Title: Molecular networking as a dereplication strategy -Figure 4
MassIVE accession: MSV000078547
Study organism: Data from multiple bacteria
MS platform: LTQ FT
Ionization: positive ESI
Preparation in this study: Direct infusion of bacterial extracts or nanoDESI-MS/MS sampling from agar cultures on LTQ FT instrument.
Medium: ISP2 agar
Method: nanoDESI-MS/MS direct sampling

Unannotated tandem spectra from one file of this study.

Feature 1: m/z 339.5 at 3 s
(322.1,208) | (321.1,999) | (320.1,50) | (304.2,43) | (303.2,125) |
(293.0,68) | (193.0,41)

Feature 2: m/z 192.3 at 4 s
(174.9,173) | (173.9,846) | (172.9,999) | (144.9,58) | (124.9,51) |
(61.9,177)

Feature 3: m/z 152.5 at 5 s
(135.9,68) | (134.9,442) | (134.0,743) | (129.8,246) | (128.8,315) |
(128.0,45) | (125.0,49) | (123.9,42) | (120.9,57) | (111.8,765) |
(110.9,999) | (109.9,207) | (109.0,68) | (107.9,42) | (106.9,58) |
(93.9,46) | (92.9,82)

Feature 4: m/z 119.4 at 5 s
(106.8,53) | (102.0,794) | (101.0,100) | (93.1,173) | (91.0,999) |
(74.0,811) | (72.9,860) | (71.9,114) | (59.9,221) | (58.9,625) |
(58.0,96)

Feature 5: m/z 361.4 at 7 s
(344.8,57) | (343.9,116) | (343.1,466) | (342.2,405) | (325.8,728) |
(324.8,999) | (293.9,41) | (289.0,110) | (281.0,43) | (272.0,49) |
(213.9,294) | (180.9,41) | (162.9,70)

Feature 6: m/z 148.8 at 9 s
(130.9,147) | (129.9,999) | (101.9,168)

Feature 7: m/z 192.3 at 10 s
(174.9,171) | (173.9,812) | (172.9,999) | (145.0,63) | (124.8,56) |
(61.9,167)

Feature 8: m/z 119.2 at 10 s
(101.9,258) | (100.9,115) | (100.0,176) | (91.0,268) | (73.8,117) |
(72.9,236) | (72.0,899) | (59.9,48) | (59.0,999) | (57.9,892)

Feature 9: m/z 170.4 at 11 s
(161.7,123) | (160.9,111) | (152.9,229) | (151.9,999) | (151.0,59) |
(123.9,41)

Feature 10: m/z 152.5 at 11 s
(135.9,43) | (134.9,290) | (134.0,604) | (129.8,165) | (128.9,295) |
(127.8,57) | (121.0,48) | (111.9,454) | (110.9,999) | (109.9,195) |
(109.0,45)

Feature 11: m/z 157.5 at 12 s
(139.0,194) | (129.9,44) | (128.9,51) | (124.8,56) | (116.9,297) |
(115.0,51) | (113.9,268) | (112.9,196) | (111.9,220) | (111.0,53) |
(106.9,999) | (102.0,84) | (73.9,51)

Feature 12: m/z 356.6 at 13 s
(339.9,132) | (339.0,997) | (338.0,999) | (336.9,75) | (311.0,46) |
(273.9,129) | (211.1,42)

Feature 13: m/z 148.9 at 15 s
(130.9,117) | (129.9,999) | (101.9,154)

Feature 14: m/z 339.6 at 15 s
(323.0,67) | (322.1,719) | (321.2,999) | (304.2,111) | (303.2,381) |
(294.0,47) | (254.1,43) | (240.2,48) | (226.1,41) | (212.1,44) |
(192.9,52)

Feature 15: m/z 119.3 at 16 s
(101.9,97) | (100.0,87) | (90.9,217) | (74.0,60) | (73.0,197) |
(72.0,214) | (60.0,42) | (59.0,999) | (57.9,554)

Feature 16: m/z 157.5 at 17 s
(138.9,162) | (130.0,53) | (128.9,50) | (127.5,65) | (124.8,54) |
(116.8,284) | (115.0,84) | (113.9,837) | (112.9,686) | (112.0,559) |
(111.0,103) | (106.8,999) | (102.0,100) | (98.8,49) | (96.9,50) |
(75.0,85) | (74.0,151) | (70.0,43)

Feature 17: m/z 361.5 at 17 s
(352.7,52) | (351.4,56) | (344.0,135) | (343.0,338) | (342.1,358) |
(325.9,467) | (324.8,999) | (280.9,553) | (272.0,214) | (270.9,60) |
(213.9,104) | (162.9,73)

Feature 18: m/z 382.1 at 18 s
(366.0,345) | (364.9,334) | (364.0,925) | (363.0,999) | (346.2,135) |
(345.2,158) | (335.9,177) | (334.9,237) | (323.2,153) | (313.9,452) |
(313.0,134) | (297.8,183) | (257.0,187) | (235.0,458) | (234.0,266) |
(229.9,161) | (209.9,163) | (190.9,457)

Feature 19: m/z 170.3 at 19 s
(161.3,58) | (152.9,151) | (151.9,999) | (151.0,117)

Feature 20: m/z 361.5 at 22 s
(345.0,47) | (344.0,241) | (343.0,490) | (342.0,331) | (325.9,975) |
(324.9,999) | (316.0,57) | (300.7,74) | (288.9,59) | (281.0,292) |
(275.2,63) | (271.9,208) | (262.9,49) | (243.2,42) | (214.0,187) |
(197.9,45) | (181.0,62)

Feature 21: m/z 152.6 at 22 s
(136.0,62) | (134.9,289) | (134.0,287) | (129.8,147) | (128.8,313) |
(124.9,43) | (121.0,42) | (111.9,410) | (110.9,999) | (109.9,179) |
(108.9,46)

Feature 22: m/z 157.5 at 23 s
(139.0,154) | (124.8,53) | (116.8,322) | (115.0,45) | (113.9,244) |
(112.9,169) | (112.0,219) | (111.0,58) | (106.8,999) | (102.0,64)

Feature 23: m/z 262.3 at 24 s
(245.0,44) | (244.0,172) | (243.0,73) | (133.0,65) | (132.0,999) |
(86.0,131)

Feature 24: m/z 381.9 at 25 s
(365.0,248) | (364.1,389) | (363.1,999) | (362.5,178) | (346.2,140) |
(344.9,173) | (339.2,131) | (335.9,160) | (335.0,364) | (321.0,349) |
(313.8,133) | (312.9,147) | (290.8,168) | (251.1,141) | (213.9,136) |
(210.0,293) | (191.0,224) | (147.1,145)

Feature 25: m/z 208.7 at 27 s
(198.8,62) | (192.9,60) | (192.0,58) | (191.0,685) | (189.9,999) |
(184.8,567) | (181.0,171) | (180.0,172) | (173.0,58) | (166.9,306) |
(165.9,71) | (162.0,110) | (149.0,83) | (140.0,91) | (139.0,126) |
(137.0,138) | (125.0,62) | (120.8,80)

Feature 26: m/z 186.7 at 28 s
(168.9,904) | (167.9,999) | (159.0,92) | (144.9,142) | (142.9,77) |
(130.0,170) | (128.0,99) | (127.0,323) | (114.9,79) | (87.9,183) |
(60.0,106)

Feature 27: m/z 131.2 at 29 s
(111.9,76) | (101.9,64) | (85.9,42) | (85.0,156) | (83.9,999) |
(70.9,57) | (69.9,789)

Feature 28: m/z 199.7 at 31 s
(190.9,142) | (183.0,57) | (182.0,58) | (181.0,207) | (175.8,42) |
(169.9,48) | (157.9,999) | (155.0,91) | (111.0,138)

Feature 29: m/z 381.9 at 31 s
(365.0,116) | (364.1,508) | (363.4,291) | (362.9,999) | (354.8,86) |
(345.1,198) | (339.7,116) | (335.0,98) | (321.8,149) | (320.8,125) |
(319.1,83) | (313.8,205) | (292.1,313) | (291.0,132) | (238.2,91) |
(210.1,278) | (191.1,121) | (139.8,91)

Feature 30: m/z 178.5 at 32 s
(169.5,231) | (168.9,999) | (163.5,71) | (161.0,111) | (159.9,273) |
(151.1,50) | (149.9,226) | (149.1,45) | (137.0,85) | (136.0,97) |
(135.1,76) | (134.0,51) | (132.9,91) | (132.0,54) | (122.0,141) |
(121.1,44)
